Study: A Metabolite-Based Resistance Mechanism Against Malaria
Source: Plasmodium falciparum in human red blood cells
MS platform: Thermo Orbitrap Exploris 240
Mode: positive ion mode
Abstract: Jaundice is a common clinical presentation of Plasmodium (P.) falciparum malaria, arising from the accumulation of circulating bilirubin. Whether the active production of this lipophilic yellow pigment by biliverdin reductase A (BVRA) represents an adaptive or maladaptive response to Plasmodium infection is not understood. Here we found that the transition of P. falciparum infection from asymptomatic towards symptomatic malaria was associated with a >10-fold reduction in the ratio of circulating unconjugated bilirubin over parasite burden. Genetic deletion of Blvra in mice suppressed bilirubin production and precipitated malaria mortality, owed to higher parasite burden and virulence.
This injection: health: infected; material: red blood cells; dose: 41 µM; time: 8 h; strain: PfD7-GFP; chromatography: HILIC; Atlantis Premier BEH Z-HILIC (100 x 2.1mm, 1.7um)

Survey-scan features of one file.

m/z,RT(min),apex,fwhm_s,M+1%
540.2328,0.86,6.9e4,6,-
242.2839,0.86,6.8e4,7,-
211.1325,0.86,5.2e4,6,-
595.2388,0.86,4.6e4,5,-
98.0942,0.86,4.5e4,5,-
258.1333,0.86,4.2e4,4,-
647.2336,0.86,4.1e4,4,-
374.2530,0.86,3.9e4,6,-
316.1174,0.87,4.6e5,4,17
422.2279,0.87,3.2e5,5,23
296.2426,0.87,2.5e5,4,-
273.1667,0.87,2.1e5,4,-
186.1485,0.87,1.8e5,4,-
228.2682,0.87,1.7e5,7,-
295.2110,0.87,1.5e5,4,-
399.1518,0.87,1.5e5,5,-
440.2385,0.87,1.3e5,5,-
356.2636,0.87,7.9e4,4,-
313.1178,0.87,7.6e4,5,-
325.2479,0.87,6.4e4,4,-
626.1666,0.87,6.1e4,6,-
312.2376,0.87,6.0e4,6,-
335.1959,0.87,5.9e4,4,-
346.2218,0.87,5.4e4,11,-
340.2324,0.87,5.2e4,6,-
155.1064,0.87,4.9e4,11,-
496.2069,0.87,4.9e4,5,-
379.1858,0.87,4.2e4,5,-
172.1329,0.89,4.9e5,6,-
210.1121,0.89,4.8e5,8,13
393.1650,0.89,4.3e5,5,-
414.3571,0.89,4.3e5,4,-
355.1257,0.89,3.5e5,4,-
408.2487,0.89,2.1e5,4,-
528.2331,0.89,1.9e5,3,-
228.1227,0.89,1.8e5,4,-
371.0997,0.89,1.6e5,4,-
631.2750,0.89,1.5e5,4,-
395.1805,0.89,1.4e5,6,-
116.1067,0.89,1.4e5,9,-
421.1599,0.89,1.4e5,5,-
198.1485,0.89,1.3e5,6,-
216.1590,0.89,1.1e5,4,-
391.1968,0.89,5.8e4,6,-
318.1907,0.89,5.3e4,10,-
649.2495,0.89,5.3e4,5,-
268.2114,0.89,5.0e4,8,-
267.1223,0.89,4.3e4,4,-
348.1629,0.90,4.7e5,9,-
237.1693,0.90,4.6e5,3,-
372.3102,0.90,4.2e5,4,-
268.1750,0.90,3.9e5,5,-
386.3258,0.90,3.8e5,4,-
244.1175,0.90,3.6e5,5,-
398.3258,0.90,3.5e5,5,-
358.2430,0.90,2.9e5,4,-
254.1594,0.90,2.7e5,4,-
370.2429,0.90,2.7e5,4,-
619.1625,0.90,2.4e5,5,-
349.1388,0.90,2.1e5,6,-
154.0860,0.90,1.9e5,4,-
312.2011,0.90,1.9e5,3,-
650.4377,0.90,1.9e5,4,-
342.2116,0.90,1.8e5,5,-
512.2019,0.90,1.5e5,5,-
467.3002,0.90,1.0e5,6,-
647.2700,0.90,1.0e5,6,31
365.1700,0.90,6.6e4,5,-
664.1603,0.90,6.2e4,6,-
326.2167,0.92,5.0e5,3,-
214.1070,0.92,4.9e5,4,-
347.1231,0.92,4.8e5,4,-
182.9848,0.92,4.3e5,4,-
198.1597,0.92,4.2e5,4,-
608.3839,0.92,4.1e5,4,-
230.1019,0.92,4.0e5,4,-
170.1172,0.92,3.9e5,4,-
238.1646,0.92,3.8e5,3,-
381.1650,0.92,3.7e5,3,-
242.1019,0.92,3.7e5,6,-
133.0857,0.92,3.4e5,6,-
139.1228,0.92,3.4e5,4,-
200.0914,0.92,3.4e5,4,-
223.1537,0.92,3.3e5,4,-
230.2474,0.92,3.2e5,5,-
317.1490,0.92,3.0e5,3,-
188.1278,0.92,2.8e5,4,-
286.0893,0.92,2.6e5,3,-
328.2324,0.92,2.6e5,6,-
190.0859,0.92,2.6e5,4,-
232.1178,0.92,2.4e5,4,-
407.1441,0.92,2.4e5,3,-
288.2893,0.92,2.4e5,4,-
228.2318,0.92,2.3e5,5,-
246.0968,0.92,2.3e5,4,-
182.1900,0.92,2.2e5,6,-
379.1493,0.92,2.2e5,6,-
377.1338,0.92,2.1e5,3,-
243.2063,0.92,2.0e5,4,-
409.1598,0.92,2.0e5,4,-
267.1798,0.92,2.0e5,3,-
316.2113,0.92,1.8e5,5,-
274.2010,0.92,1.7e5,3,-
303.1332,0.92,1.6e5,3,-
216.1954,0.92,1.5e5,6,-
210.0757,0.92,1.4e5,3,-
222.1485,0.92,1.4e5,4,-
335.1596,0.92,1.4e5,3,-
215.1248,0.92,1.1e5,4,-
530.2127,0.92,9.9e4,3,-
606.3683,0.92,9.5e4,5,-
703.5735,0.92,8.3e4,4,-
650.3950,0.92,8.2e4,4,66
584.3552,0.92,7.9e4,4,-
562.3419,0.92,6.9e4,4,-
694.4205,0.92,5.4e4,3,-
190.9791,0.93,5.0e5,4,-
192.9759,0.93,2.8e5,4,-
202.1798,0.93,2.5e5,6,-
184.1441,0.93,2.5e5,4,-
125.1071,0.93,2.4e5,3,-
122.0962,0.93,2.3e5,5,-
149.9525,0.93,1.9e5,4,-
261.1112,0.93,1.8e5,3,-
203.1082,0.93,1.5e5,3,-
227.1751,0.93,1.4e5,3,-
143.9587,0.93,1.1e5,6,-
146.1537,0.93,1.1e5,4,-
574.2327,0.93,1.1e5,4,-
244.1539,0.93,9.4e4,5,-
144.1381,0.93,4.7e4,13,-
76.0391,0.95,4.1e5,53,-
178.1223,0.95,1.9e5,6,-
144.9566,0.95,1.9e5,6,-
167.0125,0.95,1.6e5,6,-
223.9880,0.95,1.2e5,9,-
139.9877,0.95,1.2e5,8,-
140.9955,0.95,1.1e5,7,-
118.1224,0.95,9.2e4,6,-
151.0350,0.95,7.4e4,8,-
188.9782,0.95,7.1e4,10,-
208.1329,0.95,6.0e4,6,-
156.1129,0.95,5.8e4,7,-
170.1285,0.95,5.5e4,6,-
104.0704,0.95,5.5e4,13,-
169.1333,0.95,5.1e4,5,-
173.0781,0.97,4.2e5,5,8
100.1118,0.97,3.1e5,10,7
97.0758,0.97,2.8e5,10,6
168.1228,0.97,1.8e5,5,-
299.0804,0.97,1.3e5,4,-
243.2791,0.97,1.3e5,5,-
189.0520,0.97,1.3e5,5,-
226.0117,0.97,6.6e4,13,-
134.1173,0.97,4.5e4,10,-
192.1591,0.97,4.3e4,10,-
456.2447,0.97,4.2e4,4,-
117.1020,0.97,4.0e4,15,-
172.1693,0.97,4.0e4,7,-
225.1264,0.98,6.6e4,9,-
73.0759,0.98,5.7e4,15,-
117.1384,0.98,5.4e4,12,-
139.0500,0.98,4.7e4,14,-
118.0860,1.00,3.0e5,16,-
232.1540,1.00,2.5e5,7,14
90.0911,1.00,1.3e5,20,-
98.0711,1.00,7.6e4,9,-
69.0446,1.01,6.0e4,24,-
104.1068,1.01,4.4e4,13,-
175.0863,1.03,2.1e5,15,-
131.1177,1.03,6.5e4,19,-
243.1825,1.03,6.1e4,7,30
80.0493,1.04,3.5e5,6,6
113.1071,1.10,1.7e5,24,-
196.1540,1.10,5.2e4,14,-
374.3008,1.14,4.9e4,23,25
123.0551,1.17,3.2e5,14,-
376.3244,1.18,7.8e4,18,-
75.0996,1.20,1.7e5,16,-
388.3163,1.20,5.9e4,26,-
190.1257,1.20,5.4e4,26,-
97.0394,1.21,2.5e5,15,-
61.0105,1.21,7.4e4,6,-
184.1805,1.21,4.2e4,20,-
267.1717,1.21,4.1e4,11,-
375.3211,1.23,3.1e5,19,-
273.2532,1.23,4.0e4,16,-
168.0652,1.24,1.8e5,18,12
74.0599,1.24,6.7e4,41,-
287.1538,1.26,6.4e4,31,-
483.4077,1.26,4.3e4,14,-
60.0443,1.27,2.9e5,6,-
80.0204,1.27,2.6e5,10,-
115.1227,1.29,1.2e5,20,-
343.3313,1.29,9.6e4,18,-
279.0929,1.29,4.6e4,31,-
758.2201,1.29,4.2e4,25,71
368.2637,1.30,4.0e4,18,-
326.3776,1.32,6.6e4,18,-
448.3625,1.32,4.9e4,19,32
